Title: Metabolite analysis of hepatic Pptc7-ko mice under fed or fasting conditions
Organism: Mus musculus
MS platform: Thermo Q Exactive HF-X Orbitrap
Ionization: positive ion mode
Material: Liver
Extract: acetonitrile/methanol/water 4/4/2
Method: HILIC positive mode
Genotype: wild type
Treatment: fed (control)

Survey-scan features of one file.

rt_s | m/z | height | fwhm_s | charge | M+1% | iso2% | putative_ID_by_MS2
488 | 542.3209 | 2.1e7 | 3 | 1 | 30 | - | C26H50NO7P [M+Na]+
489 | 496.3390 | 3.2e8 | 3 | 1 | 27 | 5 | LPC 16:0, C24H50NO7P [M+H]+
489 | 518.3209 | 1.0e8 | 3 | 1 | 26 | - | LPC 16:0, C24H50NO7P [M+Na]+
489 | 104.1073 | 1.2e7 | 15 | 1 | 5 | - | C5H14NO [M]+
489 | 494.3234 | 9.2e6 | 3 | 1 | 25 | - |
489 | 534.2946 | 7.3e6 | 3 | 1 | 25 | 8 |
489 | 268.9979 | 3.9e6 | 59 | 1 | 8 | - |
493 | 166.0860 | 2.7e7 | 8 | 1 | 10 | - | C9H12NO2+
493 | 120.0808 | 1.0e7 | 8 | 1 | 9 | - | C8H10N+
496 | 156.1381 | 3.9e6 | 11 | 1 | 10 | - |
498 | 118.1227 | 1.4e7 | 8 | 1 | 7 | - | C6H15NO [M+H]+
498 | 129.1022 | 5.0e6 | 20 | - | - | - |
500 | 260.1851 | 2.4e7 | 4 | 1 | 13 | 1 |
501 | 130.1226 | 2.7e7 | 9 | 1 | 8 | - | C7H16NO+
503 | 176.0655 | 6.7e6 | 6 | 1 | 6 | - |
503 | 386.8659 | 4.1e6 | 2 | 2 | 50 | - |
503 | 132.1018 | 5.5e7 | 6 | 1 | 7 | - | C6H14NO2+
503 | 218.1747 | 5.9e6 | 5 | 1 | 11 | 2 | C11H24NO3+
503 | 74.0718 | 3.9e6 | 4 | - | - | - |
504 | 88.0761 | 1.8e7 | 7 | 1 | 5 | - |
505 | 245.2219 | 7.8e6 | 5 | 1 | 14 | - | C13H29N2O2+
505 | 160.0754 | 5.2e6 | 3 | 1 | 10 | - |
507 | 86.0969 | 5.0e7 | 6 | 1 | 6 | - |
509 | 148.0247 | 9.1e6 | 11 | 1 | 6 | 9 |
511 | 174.1487 | 2.0e8 | 6 | 1 | 10 | - |
512 | 205.0969 | 1.0e7 | 5 | 1 | 12 | - | C11H13N2O2+
512 | 188.0703 | 7.4e6 | 5 | 1 | 11 | - |
512 | 246.1696 | 4.8e6 | 4 | 1 | 14 | - |
514 | 134.1174 | 8.5e6 | 14 | 1 | 6 | - | C6H16NO2+
515 | 102.0916 | 8.5e6 | 4 | 1 | 5 | - |
522 | 105.0426 | 6.2e6 | 68 | - | - | - |
522 | 146.0186 | 6.1e6 | 63 | - | - | - |
522 | 116.1071 | 4.0e6 | 8 | 1 | 7 | - | C6H14NO+
523 | 104.9926 | 1.1e7 | 62 | - | - | - |
523 | 186.9950 | 7.0e6 | 61 | - | - | - |
531 | 165.0507 | 1.4e7 | 86 | - | - | - |
531 | 232.1540 | 9.9e7 | 4 | 1 | 12 | 1 | C11H22NO4+
531 | 254.1357 | 1.0e7 | 5 | 1 | 13 | 1 |
532 | 150.0581 | 1.1e7 | 6 | 1 | 5 | 4 | Methionine, C5H11NO2S [M+H]+
541 | 222.0546 | 9.4e6 | 60 | 1 | 9 | - |
541 | 222.0046 | 8.3e6 | 38 | 1 | 7 | - |
541 | 262.9811 | 5.1e6 | 34 | - | - | - |
542 | 150.1123 | 1.2e7 | 6 | 1 | 6 | - |
542 | 172.0941 | 4.0e6 | 5 | 1 | 6 | - |
543 | 144.1018 | 5.0e7 | 6 | 1 | 8 | - |
544 | 181.0281 | 3.6e7 | 60 | 1 | 6 | 1 |
545 | 132.1019 | 1.0e7 | 6 | 1 | 7 | - | C6H14NO2+
545 | 148.1330 | 1.4e7 | 7 | 1 | 8 | - | C7H18NO2+
547 | 178.1435 | 3.8e6 | 5 | 1 | 8 | - |
549 | 265.1112 | 9.6e6 | 5 | 1 | 14 | 4 | C12H17N4OS+
549 | 122.0712 | 4.2e6 | 5 | 1 | 7 | - | C6H8N3+
550 | 177.1343 | 6.0e6 | 8 | 1 | 5 | - |
552 | 176.1390 | 2.0e7 | 7 | 1 | 8 | 2 | C7H18N3O2+
554 | 72.0813 | 4.4e6 | 6 | 1 | 6 | - |
554 | 118.0864 | 6.4e8 | 7 | 1 | 6 | - |
554 | 257.1466 | 1.1e8 | 5 | 1 | 11 | 1 | C10H22N2NaO4+
554 | 235.1648 | 7.3e6 | 5 | 1 | 10 | - | C10H23N2O4+
555 | 140.0681 | 3.6e8 | 8 | 1 | 6 | - |
555 | 156.0418 | 2.3e7 | 7 | 1 | 5 | 7 |
555 | 181.0944 | 9.8e6 | 8 | 1 | 9 | - |
556 | 74.0970 | 3.9e6 | 9 | 1 | 7 | - |
556 | 221.1855 | 4.4e6 | 4 | 1 | 12 | - |
559 | 105.1105 | 4.0e7 | 11 | 1 | 2 | - |
559 | 160.0366 | 3.6e7 | 5 | 1 | 8 | - | C7H7NNaO2+
559 | 138.0548 | 1.8e7 | 5 | 1 | 8 | - | C7H8NO2+
560 | 104.1073 | 6.6e8 | 11 | 1 | 0 | - | C5H14NO [M]+
561 | 105.0424 | 4.7e6 | 4 | - | - | - |
562 | 203.0522 | 1.3e7 | 8 | 1 | 7 | - |
563 | 218.1383 | 5.2e7 | 5 | 1 | 11 | 1 |
564 | 134.1175 | 1.4e8 | 6 | 1 | 0 | - | C6H16NO2+
564 | 135.1207 | 9.7e6 | 6 | 1 | 3 | - |
564 | 182.0809 | 9.3e6 | 5 | 1 | 10 | - | Tyrosine, C9H11NO3 [M+H]+
568 | 211.0685 | 6.4e6 | 5 | 1 | 7 | - |
569 | 105.0425 | 6.1e6 | 4 | - | - | - |
569 | 130.0862 | 4.0e6 | 5 | 1 | 7 | - | C6H12NO2+
577 | 138.0548 | 3.5e7 | 5 | 1 | 7 | - | C7H8NO2+
577 | 160.0366 | 6.0e6 | 4 | 1 | 7 | - | C7H7NNaO2+
578 | 137.0708 | 9.9e6 | 9 | 1 | 8 | - | 1-Methylnicotinamide, C7H9N2O [M]+
579 | 104.9925 | 6.5e6 | 26 | - | - | - |
579 | 105.0426 | 6.3e6 | 33 | - | - | - |
582 | 198.0870 | 3.8e6 | 7 | 1 | 8 | - | N-Acetylhistidine, C8H11N3O3 [M+H]+
583 | 204.1339 | 4.3e6 | 7 | 1 | 8 | - | C8H18N3O3+
584 | 104.0710 | 3.6e7 | 5 | 1 | 5 | 1 |
586 | 116.0708 | 7.8e7 | 5 | 1 | 0 | - |
586 | 70.0657 | 5.7e6 | 5 | 1 | 4 | - |
586 | 117.0740 | 4.4e6 | 5 | 1 | 7 | - |
588 | 183.0431 | 1.6e7 | 5 | 1 | 4 | 4 |
592 | 141.0657 | 2.9e7 | 8 | 1 | 7 | - |
592 | 123.0553 | 6.4e6 | 8 | 1 | 7 | - |
592 | 245.1605 | 5.5e6 | 6 | 1 | 11 | - | C10H21N4O3+
593 | 262.1645 | 2.1e7 | 5 | 1 | 13 | 1 | CAR 5:0;O, C12H23NO5 [M+H]+
593 | 167.0734 | 1.5e7 | 9 | 1 | 6 | 4 |
593 | 144.9820 | 4.7e6 | 9 | 1 | 4 | 44 |
593 | 168.0435 | 4.5e6 | 4 | 1 | 4 | 4 |
594 | 83.0609 | 6.6e6 | 52 | - | - | - |
597 | 291.1045 | 5.0e6 | 5 | 1 | 11 | 2 | C10H20NaO8+
597 | 247.0573 | 9.0e6 | 4 | 1 | 6 | 2 |
599 | 786.1632 | 6.0e6 | 4 | 1 | 31 | 9 |
599 | 588.1095 | 4.6e6 | 4 | 1 | 22 | 5 |
600 | 106.0866 | 5.9e7 | 9 | 1 | 5 | - | C4H12NO2+
600 | 88.0761 | 6.4e6 | 12 | 1 | 5 | - |
603 | 143.0813 | 6.7e6 | 6 | 1 | 8 | - |
604 | 120.1020 | 4.7e6 | 6 | 1 | 5 | - | C5H14NO2+
605 | 148.0036 | 1.2e7 | 7 | - | - | - |
607 | 108.0116 | 4.7e6 | 4 | - | - | - |
607 | 523.0472 | 4.6e6 | 7 | 1 | 13 | 17 |
607 | 773.0759 | 4.2e6 | 6 | 1 | 21 | 29 |
607 | 398.0326 | 3.9e6 | 6 | 1 | 9 | 14 |
607 | 501.0652 | 3.0e7 | 5 | 1 | 12 | 18 |
607 | 626.0796 | 2.2e7 | 5 | 1 | 18 | 22 |
607 | 376.0505 | 8.9e6 | 5 | 1 | 9 | 14 |
607 | 751.0941 | 7.9e6 | 4 | 1 | 21 | 31 |
607 | 169.9855 | 6.9e6 | 2 | - | - | - |
608 | 126.0220 | 8.0e8 | 6 | 1 | 0 | 5 | C2H8NO3S+
608 | 167.0483 | 1.1e8 | 6 | 1 | 4 | 5 | C4H11N2O3S+
608 | 251.0361 | 9.4e7 | 5 | 1 | 4 | 9 |
608 | 143.0483 | 2.2e7 | 7 | 1 | 3 | 5 | C2H11N2O3S+
608 | 127.0252 | 1.9e7 | 6 | - | - | - |
608 | 876.1085 | 7.3e6 | 4 | 1 | 30 | 36 |
608 | 127.0212 | 6.6e6 | 6 | - | - | - |
610 | 350.1010 | 4.3e6 | 4 | 1 | 12 | - |
611 | 204.1229 | 1.2e9 | 8 | 1 | 10 | 1 | C9H18NO4+
611 | 85.0289 | 1.5e7 | 8 | 1 | 5 | - |
611 | 270.0636 | 6.6e6 | 5 | - | - | - |
612 | 574.0938 | 1.8e7 | 4 | 1 | 17 | 5 |
613 | 288.0742 | 7.5e7 | 5 | 1 | 8 | 4 | C8H18NO8S+
613 | 310.0561 | 6.4e6 | 5 | 1 | 10 | 4 |
613 | 259.0920 | 3.7e7 | 3 | 1 | 10 | 1 | C10H15N2O6+
613 | 385.1281 | 2.2e7 | 4 | 1 | 16 | 3 | S-adenosylhomocysteine, C14H20N6O5S [M+H]+
613 | 169.9856 | 1.8e7 | 2 | 1 | 2 | 5 |
613 | 316.9819 | 4.9e6 | 2 | - | - | - |
613 | 211.0120 | 4.8e6 | 2 | - | - | - |
613 | 127.0502 | 4.7e6 | 3 | 1 | 6 | - |
613 | 185.9596 | 4.1e6 | 2 | - | - | - |
613 | 463.9784 | 3.9e6 | 2 | - | - | - |
615 | 248.1488 | 4.0e7 | 8 | 1 | 13 | - | CAR 4:0;O, C11H21NO5 [M+H]+
615 | 106.0865 | 9.4e6 | 15 | 1 | 5 | - | C4H12NO2+
615 | 181.0281 | 6.3e6 | 28 | 1 | 7 | - |
615 | 120.1020 | 5.7e6 | 10 | 1 | 5 | - | C5H14NO2+
618 | 132.0654 | 3.0e7 | 4 | 1 | 0 | 1 |
618 | 350.1010 | 7.5e6 | 4 | 1 | 12 | 5 |
618 | 132.1018 | 5.6e6 | 8 | - | - | - | C6H14NO2+
618 | 344.2061 | 5.3e6 | 5 | 1 | 17 | 2 | CAR 10:2;O2, C17H29NO6 [M+H]+
619 | 130.0862 | 4.0e7 | 4 | 1 | 6 | - | C6H12NO2+
619 | 129.0659 | 6.4e7 | 4 | 1 | 6 | - | C5H9N2O2+
619 | 143.0813 | 1.0e7 | 4 | 1 | 7 | - |
619 | 175.1075 | 7.5e6 | 4 | 1 | 8 | - |
620 | 666.1311 | 1.7e7 | 4 | 1 | 24 | 6 |
620 | 136.0616 | 7.4e6 | 5 | 1 | 6 | - |
620 | 120.0656 | 2.1e7 | 5 | 1 | 4 | - |
620 | 204.0979 | 1.4e7 | 4 | 1 | 8 | 1 |
620 | 169.9856 | 7.7e6 | 3 | 1 | 1 | 5 |
622 | 104.0709 | 3.2e7 | 5 | 1 | 5 | - |
623 | 133.0607 | 8.0e6 | 4 | 1 | 5 | - | C4H9N2O3+
623 | 90.0554 | 1.1e8 | 4 | 1 | 0 | - |
623 | 131.0815 | 3.9e6 | 4 | - | - | - |
623 | 91.0587 | 3.8e6 | 4 | 1 | 14 | - |
626 | 270.0637 | 1.0e7 | 4 | 1 | 9 | 4 |
626 | 288.0742 | 9.9e6 | 4 | 1 | 8 | 4 | C8H18NO8S+
626 | 194.1173 | 4.5e6 | 6 | 1 | 13 | - |
628 | 148.0788 | 6.0e6 | 7 | 1 | 7 | 5 | C6H14NOS+
628 | 322.1062 | 4.5e6 | 4 | 1 | 13 | 5 |
629 | 132.0768 | 6.5e8 | 6 | 1 | 5 | - | C4H10N3O2+
629 | 133.0737 | 7.7e6 | 6 | 1 | 3 | - |
629 | 154.0585 | 6.9e6 | 4 | 1 | 4 | - | C4H9N3NaO2+
629 | 263.1458 | 5.6e6 | 3 | 1 | 8 | - | C8H19N6O4+
629 | 248.1489 | 1.0e7 | 6 | 1 | 11 | 2 | C11H22NO5+
632 | 362.2166 | 5.2e6 | 5 | 1 | 18 | - | C17H32NO7+
633 | 114.0663 | 5.7e6 | 15 | 1 | 5 | - |
634 | 129.0658 | 7.1e6 | 4 | 1 | 6 | - | C5H9N2O2+
635 | 252.0773 | 4.0e7 | 4 | 1 | 9 | 4 |
635 | 288.1008 | 1.2e7 | 5 | 1 | 11 | 5 | C11H18N3O4S+
635 | 481.1656 | 8.6e6 | 3 | 1 | 21 | 8 |
635 | 251.0692 | 6.9e6 | 5 | - | - | - | gamma-Glutamylcysteine, C8H14N2O5S [M+H]+
635 | 272.1235 | 4.5e6 | 5 | 1 | 12 | - |
635 | 810.1319 | 4.4e6 | 3 | 1 | 29 | 11 | Acetyl-CoA, C23H38N7O17P3S [M+H]+
635 | 245.1063 | 7.1e6 | 5 | 1 | 10 | 5 | C9H17N4O2S+
635 | 268.0511 | 6.1e6 | 3 | 1 | 8 | 9 |
636 | 230.0956 | 1.6e8 | 5 | 1 | 10 | 5 | C9H16N3O2S+
636 | 457.1679 | 4.9e7 | 5 | 1 | 21 | 8 |
636 | 186.1057 | 2.2e7 | 5 | 1 | 8 | 5 | C8H16N3S+
636 | 459.1834 | 1.5e7 | 4 | 1 | 21 | 8 |
636 | 244.0747 | 9.4e6 | 6 | 1 | 6 | 4 |
636 | 127.0324 | 3.9e6 | 5 | 1 | 5 | 6 |
636 | 152.0486 | 6.7e6 | 5 | 1 | 3 | 5 |
637 | 118.0612 | 5.9e7 | 4 | 1 | 3 | - | C3H8N3O2+
637 | 337.0992 | 1.6e7 | 3 | 1 | 12 | 9 |
637 | 312.1160 | 8.8e6 | 4 | 1 | 12 | - |
637 | 198.1234 | 7.3e6 | 4 | 1 | 11 | - |
637 | 261.1012 | 6.6e6 | 5 | 1 | 9 | 5 |
637 | 229.0877 | 4.9e6 | 3 | 2 | 16 | - |
638 | 110.0273 | 4.8e7 | 4 | 1 | 2 | 5 |
638 | 560.0783 | 3.1e7 | 4 | 1 | 18 | - | C15H24N5O14P2+
638 | 160.0966 | 2.9e7 | 6 | 1 | 8 | 1 |
638 | 267.1334 | 8.9e6 | 6 | 1 | 14 | - | C13H19N2O4+
638 | 290.1342 | 9.9e7 | 4 | 1 | 12 | 2 |
638 | 176.1027 | 9.3e6 | 4 | 1 | 6 | 6 |
639 | 309.1284 | 9.9e6 | 4 | 1 | 11 | - |
640 | 608.0880 | 1.5e7 | 3 | 1 | 17 | 5 |
640 | 204.0864 | 9.8e6 | 4 | 1 | 9 | - |
640 | 138.0548 | 6.9e6 | 3 | 1 | 7 | - |
640 | 186.0758 | 5.4e6 | 4 | 1 | 10 | - |
641 | 915.1709 | 5.7e6 | 3 | 1 | 32 | 13 |
643 | 308.0907 | 9.2e8 | 5 | 1 | 11 | 4 |
643 | 615.1741 | 1.8e7 | 4 | 1 | 27 | 11 |
643 | 179.0482 | 1.7e7 | 5 | 1 | 6 | 4 |
643 | 233.0587 | 7.8e6 | 5 | 1 | 9 | 5 |
643 | 100.0219 | 6.3e6 | 5 | 1 | 5 | - |
643 | 162.0217 | 4.0e6 | 5 | - | - | - | C5H8NO3S+
644 | 147.0763 | 7.0e8 | 5 | 1 | 6 | 1 | C5H10N2O3 [M+H]+
644 | 130.0499 | 3.2e8 | 5 | 1 | 6 | 1 |
644 | 84.0449 | 6.4e7 | 6 | 1 | 4 | - |
644 | 171.0761 | 4.0e7 | 5 | 1 | 9 | - | C7H11N2O3+
644 | 330.0723 | 2.6e7 | 7 | 1 | 10 | 5 |
644 | 101.0712 | 7.2e6 | 7 | 1 | 6 | - | C4H9N2O+
644 | 148.0735 | 5.8e6 | 5 | 1 | 6 | - |
644 | 768.1210 | 4.1e6 | 4 | 1 | 30 | 8 | Coenzyme a, C21H36N7O16P3S [M+H]+
645 | 105.0426 | 4.1e6 | 2 | - | - | - |
647 | 129.0658 | 5.5e7 | 3 | 1 | 5 | - | C5H9N2O2+
647 | 83.0609 | 9.9e6 | 27 | - | - | - |
647 | 176.1278 | 6.2e6 | 5 | 1 | 9 | - | C8H18NO3+
647 | 132.0767 | 9.1e7 | 4 | 1 | 4 | 2 | C4H10N3O2+
647 | 104.1073 | 4.4e6 | 31 | - | - | - | C5H14NO [M]+
648 | 316.1750 | 2.9e7 | 5 | 1 | 16 | - | CAR 8:2;O2, C15H25NO6 [M+H]+
648 | 233.1128 | 4.3e6 | 5 | 1 | 10 | - |
649 | 146.0923 | 5.8e8 | 4 | 1 | 6 | - | 4-guanidinobutanoic acid, C5H11N3O2 [M+H]+
649 | 318.1905 | 5.9e7 | 5 | 1 | 17 | 2 |
649 | 147.0892 | 6.9e6 | 4 | 1 | 5 | - |
650 | 86.0605 | 5.4e6 | 5 | 1 | 4 | - |
651 | 589.0433 | 4.5e6 | 5 | 1 | 16 | 8 | Uridine diphosphate glucose, C15H24N2O17P2 [M+Na]+
652 | 405.0087 | 3.7e7 | 5 | 1 | 10 | 3 | Uridine 5'-diphosphate, C9H14N2O12P2 [M+H]+
652 | 104.0709 | 3.4e7 | 4 | 1 | 5 | - | C4H10NO2+
652 | 714.1142 | 1.8e7 | 4 | 1 | 22 | 8 |
652 | 584.0879 | 1.3e7 | 5 | 1 | 18 | 5 |
652 | 133.0606 | 7.2e6 | 7 | 1 | 5 | - |
652 | 422.0351 | 6.4e6 | 5 | 1 | 12 | 3 |
652 | 76.0398 | 8.9e6 | 4 | 1 | 3 | - |
653 | 84.0449 | 6.6e7 | 5 | 1 | 5 | - |
653 | 102.0552 | 2.4e7 | 5 | 1 | 5 | - |
653 | 148.0603 | 5.9e8 | 5 | 1 | 6 | 1 | C5H9NO4 [M+H]+
653 | 171.0761 | 1.5e7 | 6 | 1 | 8 | - | C7H11N2O3+
653 | 175.0823 | 4.5e6 | 4 | 1 | 5 | - | C5H11N4O3+
655 | 106.0501 | 8.5e6 | 6 | 1 | 4 | - |
655 | 664.1156 | 9.9e7 | 4 | 1 | 25 | 6 |
655 | 134.0447 | 1.8e7 | 5 | 1 | 5 | 1 | C4H7NO4 [M+H]+
655 | 686.0973 | 5.3e6 | 4 | 1 | 21 | 7 |
655 | 198.1234 | 3.8e6 | 4 | 1 | 9 | - |
656 | 212.0947 | 4.6e6 | 6 | 1 | 8 | 4 |
656 | 302.1593 | 7.9e6 | 5 | 1 | 15 | - | CAR 7:2;O2, C14H23NO6 [M+H]+
656 | 88.0397 | 5.9e6 | 5 | 1 | 4 | - |
657 | 123.0553 | 1.5e7 | 10 | 1 | 7 | - |
657 | 441.1544 | 1.1e7 | 5 | 1 | 19 | 4 |
659 | 348.0698 | 2.1e8 | 4 | 1 | 11 | 2 |
659 | 426.0468 | 1.5e7 | 5 | 1 | 15 | - |
659 | 695.1324 | 8.3e6 | 4 | 1 | 23 | 6 | C20H29N10O14P2+
659 | 667.0820 | 5.1e6 | 4 | 1 | 23 | 8 |
660 | 175.0711 | 3.8e7 | 7 | 1 | 7 | 1 |
660 | 353.1116 | 7.5e6 | 3 | 1 | 11 | 4 |
660 | 370.0516 | 6.7e6 | 5 | 1 | 10 | - | adenosine 5'-monophosphate, C10H14N5O7P [M+Na]+
660 | 333.1398 | 8.0e7 | 5 | 1 | 13 | 2 | C12H21N4O7+
660 | 136.0616 | 2.6e7 | 7 | 1 | 6 | 6 |
660 | 248.0947 | 9.7e6 | 4 | 1 | 9 | 1 | C10H18NO4S+
660 | 114.0663 | 4.2e6 | 25 | - | - | - | C4H8N3O+
661 | 170.0921 | 6.4e6 | 9 | 1 | 8 | 3 |
662 | 88.0761 | 4.8e6 | 14 | 1 | 5 | - |
662 | 131.0814 | 3.8e6 | 12 | 1 | 6 | - | C5H11N2O2+
663 | 176.0664 | 1.0e8 | 3 | 1 | 6 | 1 | Guanidinosuccinate, C5H9N3O4 [M+H]+
663 | 306.1290 | 5.0e6 | 4 | 1 | 11 | 3 |
664 | 324.0586 | 4.0e6 | 4 | 1 | 11 | - |
665 | 162.0759 | 9.1e7 | 5 | 1 | 7 | 1 |
665 | 144.0654 | 1.6e7 | 5 | 1 | 7 | - | C6H10NO3+
665 | 116.0707 | 5.2e6 | 5 | 1 | 5 | - |
666 | 176.1027 | 1.8e7 | 5 | 1 | 7 | - | Citrulline, C6H13N3O3 [M+H]+
666 | 159.0762 | 8.3e6 | 5 | 1 | 7 | - |
666 | 90.0554 | 6.3e7 | 4 | 1 | 4 | 1 |
667 | 76.0762 | 2.3e7 | 7 | 1 | 3 | - |
668 | 304.1749 | 1.0e8 | 5 | 1 | 15 | 2 | CAR 7:1;O2, C14H25NO6 [M+H]+
668 | 334.1853 | 6.2e7 | 5 | 1 | 17 | 2 | C15H28NO7+
668 | 156.0766 | 1.9e7 | 4 | 1 | 6 | - |
669 | 205.0816 | 9.1e6 | 6 | 1 | 7 | - | Glutamylglycine, C7H12N2O5 [M+H]+
670 | 325.0425 | 1.3e7 | 4 | 1 | 10 | 2 |
671 | 118.0864 | 5.1e8 | 5 | 1 | 6 | - |
671 | 100.0760 | 6.9e7 | 5 | 1 | 6 | - |
671 | 87.0445 | 1.8e7 | 5 | 1 | 4 | - |
671 | 780.5313 | 4.4e6 | 4 | 1 | 53 | 12 |
671 | 82.0656 | 4.0e6 | 4 | 1 | 5 | - | C5H8N+
673 | 405.0088 | 1.7e7 | 4 | 1 | 10 | 3 | Uridine 5'-diphosphate, C9H14N2O12P2 [M+H]+
673 | 598.0672 | 7.9e6 | 4 | 1 | 17 | 5 | C15H26N3O18P2+
675 | 189.1230 | 1.6e7 | 4 | 1 | 11 | - |
676 | 428.0360 | 4.5e7 | 4 | 1 | 11 | 3 |
676 | 450.0179 | 5.0e6 | 4 | 1 | 12 | - | Adenosine 5'-diphosphate, C10H15N5O10P2 [M+Na]+
676 | 162.1123 | 1.3e9 | 6 | 1 | 8 | 1 | C7H16NO3+
676 | 163.1093 | 4.9e6 | 7 | 1 | 6 | - |
677 | 349.0536 | 6.7e6 | 4 | 1 | 12 | - |
677 | 137.0456 | 4.4e6 | 4 | - | - | - |
679 | 173.0206 | 1.6e7 | 4 | 1 | 3 | - | C3H10O6P+
679 | 140.0105 | 5.2e6 | 4 | - | - | - |
680 | 248.1124 | 3.6e7 | 3 | 1 | 11 | 1 | Malonylcarnitine, C10H17NO6 [M+H]+
680 | 203.1387 | 5.4e6 | 4 | 1 | 10 | - |
681 | 104.0709 | 6.2e7 | 4 | 1 | 0 | - | gamma-Aminobutyric acid, C4H9NO2 [M+H]+
681 | 86.0605 | 1.7e7 | 4 | 1 | 4 | - |
681 | 87.0445 | 1.3e7 | 4 | 1 | 4 | - |
682 | 216.0628 | 3.5e7 | 5 | 1 | 6 | 1 |
682 | 238.0446 | 4.3e6 | 4 | 1 | 5 | - |
683 | 170.0921 | 7.7e6 | 5 | 1 | 7 | - | 3-methylhistidine, C7H11N3O2 [M+H]+
683 | 132.1018 | 2.5e7 | 7 | 1 | 7 | - | C6H14NO2+
684 | 334.1853 | 5.8e6 | 6 | 1 | 16 | 3 | C15H28NO7+
686 | 290.1595 | 3.8e8 | 6 | 1 | 14 | 2 | CAR 6:1;O2, C13H23NO6 [M+H]+
686 | 222.0791 | 1.4e7 | 5 | 1 | 9 | 4 | C8H16NO4S+
688 | 508.0026 | 1.0e7 | 8 | 1 | 13 | 3 |
688 | 181.0282 | 4.8e6 | 16 | 1 | 7 | - |
689 | 88.0762 | 4.6e6 | 19 | 1 | 5 | - |
689 | 136.0617 | 1.3e7 | 11 | 1 | 6 | 17 |
689 | 110.0715 | 7.2e6 | 9 | 1 | 6 | 1 | C5H8N3+
690 | 156.0766 | 4.6e7 | 9 | 1 | 7 | - | C6H9N3O2 [M+H]+
693 | 350.1803 | 1.1e7 | 5 | 1 | 16 | 2 |
694 | 219.0049 | 4.1e6 | 4 | 1 | 8 | - |
695 | 276.1439 | 2.6e8 | 5 | 1 | 13 | 1 |
695 | 262.1281 | 3.3e7 | 5 | 1 | 11 | 1 | CAR 4:1;O2, C11H19NO6 [M+H]+
696 | 118.0864 | 5.4e7 | 4 | 1 | 6 | - | C5H12NO2+
696 | 101.0600 | 8.8e6 | 4 | 1 | 5 | - | C5H9O2+
696 | 100.0760 | 7.5e6 | 4 | 1 | 6 | - |
696 | 212.0427 | 6.1e6 | 4 | 1 | 4 | - | Phosphocreatine, C4H10N3O5P [M+H]+
696 | 364.0646 | 3.2e7 | 3 | 1 | 10 | 2 |
696 | 245.1129 | 8.8e6 | 3 | 1 | 9 | - |
696 | 324.0585 | 6.1e6 | 4 | 1 | 10 | 2 |
696 | 114.0664 | 4.5e6 | 7 | 1 | 5 | - | C4H8N3O+
696 | 152.0564 | 4.1e6 | 3 | 1 | 5 | - |
696 | 386.0465 | 3.9e6 | 4 | 1 | 11 | - |
698 | 277.1391 | 7.6e6 | 4 | 1 | 11 | - |
698 | 144.1018 | 1.2e7 | 6 | 1 | 7 | - | C7H14NO2+
699 | 306.1542 | 4.2e7 | 5 | 1 | 14 | 2 |
700 | 258.1100 | 9.9e8 | 5 | 1 | 9 | 1 |
700 | 515.2125 | 1.1e7 | 3 | 1 | 16 | 4 | C16H41N2O12P2+
701 | 280.0916 | 4.3e7 | 4 | 1 | 9 | 1 | C8H20NO6P [M+Na]+
701 | 336.0868 | 3.3e7 | 5 | 1 | 10 | 3 |
701 | 104.1073 | 2.0e7 | 6 | 1 | 6 | - | C5H14NO [M]+
704 | 136.0617 | 7.6e6 | 8 | - | - | - | C5H6N5+
704 | 147.0763 | 3.8e6 | 7 | 1 | 6 | - |
706 | 261.1443 | 2.4e8 | 5 | 1 | 12 | 1 |
708 | 88.0762 | 4.0e6 | 10 | - | - | - |
708 | 489.1141 | 8.0e6 | 5 | 1 | 14 | 4 | Citicoline, C14H27N4O11P2 [M]+
710 | 156.0766 | 2.1e7 | 9 | 1 | 6 | - |
710 | 669.0782 | 1.1e7 | 6 | 1 | 26 | 49 |
711 | 613.1587 | 7.9e7 | 4 | 1 | 26 | 11 |
711 | 635.1405 | 4.0e6 | 5 | 1 | 25 | 11 |
712 | 651.1143 | 9.2e6 | 3 | 1 | 26 | 18 |
716 | 174.8958 | 5.1e6 | 13 | - | - | - |
719 | 296.0656 | 7.4e6 | 8 | 1 | 9 | 7 | C8H20NO6P [M+K]+
720 | 701.4088 | 4.7e6 | 12 | 1 | 51 | - |
720 | 212.8515 | 4.1e6 | 11 | - | - | - |
721 | 136.9402 | 1.8e8 | 10 | 1 | 2 | 16 |
721 | 234.9170 | 1.0e8 | 7 | 1 | 5 | 22 |
721 | 332.8936 | 7.0e7 | 6 | 1 | 6 | 29 |
721 | 176.8751 | 1.7e7 | 10 | 1 | 1 | 23 |
721 | 430.8707 | 1.4e7 | 6 | 1 | 9 | 36 |
721 | 528.8478 | 1.3e7 | 6 | 1 | 11 | 40 |
721 | 626.8245 | 6.4e6 | 5 | 1 | 13 | 49 |
721 | 290.8831 | 3.7e6 | 9 | 1 | 5 | 27 |
721 | 79.9903 | 2.0e7 | 14 | 1 | 2 | - |
721 | 94.9300 | 9.7e6 | 12 | - | - | - |
721 | 139.9145 | 4.0e6 | 13 | 1 | 3 | - |
723 | 414.8967 | 1.0e7 | 7 | 1 | 9 | 30 |
723 | 512.8739 | 6.7e6 | 6 | 1 | 11 | 38 |
724 | 316.9198 | 3.1e7 | 7 | 1 | 7 | 22 |
726 | 218.9430 | 3.6e7 | 8 | 1 | 4 | 15 |
726 | 398.9229 | 6.7e6 | 6 | 1 | 9 | 21 |
727 | 160.9012 | 6.9e6 | 7 | - | - | - |
727 | 300.9459 | 2.0e7 | 7 | 1 | 6 | 14 |
728 | 120.9664 | 1.7e7 | 11 | 1 | 2 | 8 |
728 | 382.9489 | 7.0e6 | 7 | 1 | 8 | 13 |
728 | 464.9520 | 4.2e6 | 7 | 1 | 12 | 14 |
730 | 202.9691 | 3.0e7 | 9 | 1 | 4 | 8 |
730 | 284.9720 | 3.6e7 | 8 | 1 | 7 | 7 |
730 | 366.9750 | 1.1e7 | 7 | 1 | 9 | 7 |
730 | 144.9273 | 7.0e6 | 11 | - | - | - |
730 | 448.9780 | 6.8e6 | 7 | 1 | 10 | 8 |
730 | 530.9812 | 3.8e6 | 6 | 1 | 14 | 9 |
731 | 105.0426 | 1.0e7 | 10 | 1 | 6 | - |
732 | 104.9927 | 6.6e7 | 8 | 1 | 2 | 1 |
732 | 186.9952 | 6.2e7 | 7 | 1 | 4 | 1 |
732 | 268.9981 | 5.9e7 | 7 | 1 | 7 | 1 |
732 | 146.0187 | 3.2e7 | 8 | 1 | 5 | - |
732 | 351.0010 | 1.5e7 | 6 | 1 | 8 | 2 |
732 | 433.0041 | 1.0e7 | 6 | 1 | 11 | 2 |
732 | 515.0073 | 5.5e6 | 5 | 1 | 14 | 3 |
732 | 226.9875 | 4.1e6 | 7 | - | - | - |
733 | 128.9535 | 8.6e6 | 7 | 1 | 1 | 1 |
734 | 146.1174 | 1.3e7 | 15 | 1 | 8 | 1 | C7H16NO2+
750 | 84.9118 | 7.3e6 | 13 | - | - | - |
755 | 160.1331 | 6.0e8 | 9 | 1 | 9 | - | C8H18NO2+
775 | 142.0263 | 9.3e6 | 4 | 1 | 2 | 1 |
811 | 156.0766 | 8.6e6 | 114 | 1 | 7 | - | C6H9N3O2 [M+H]+
858 | 184.0731 | 5.6e7 | 6 | 1 | 5 | 1 |
858 | 206.0549 | 1.3e7 | 6 | 1 | 6 | 1 |
877 | 399.1440 | 7.0e6 | 18 | 1 | 16 | 4 | S-adenosyl-L-methionine, C15H22N6O5S [M+H]+
948 | 203.1500 | 4.1e6 | 12 | 1 | 8 | - | C8H18N4O2 [M+H]+
971 | 203.1500 | 5.7e6 | 13 | 1 | 8 | - | C8H19N4O2+
1039 | 147.1126 | 2.9e7 | 9 | 1 | 7 | - |
1039 | 130.0862 | 9.5e6 | 9 | 1 | 7 | 1 | C6H12NO2+
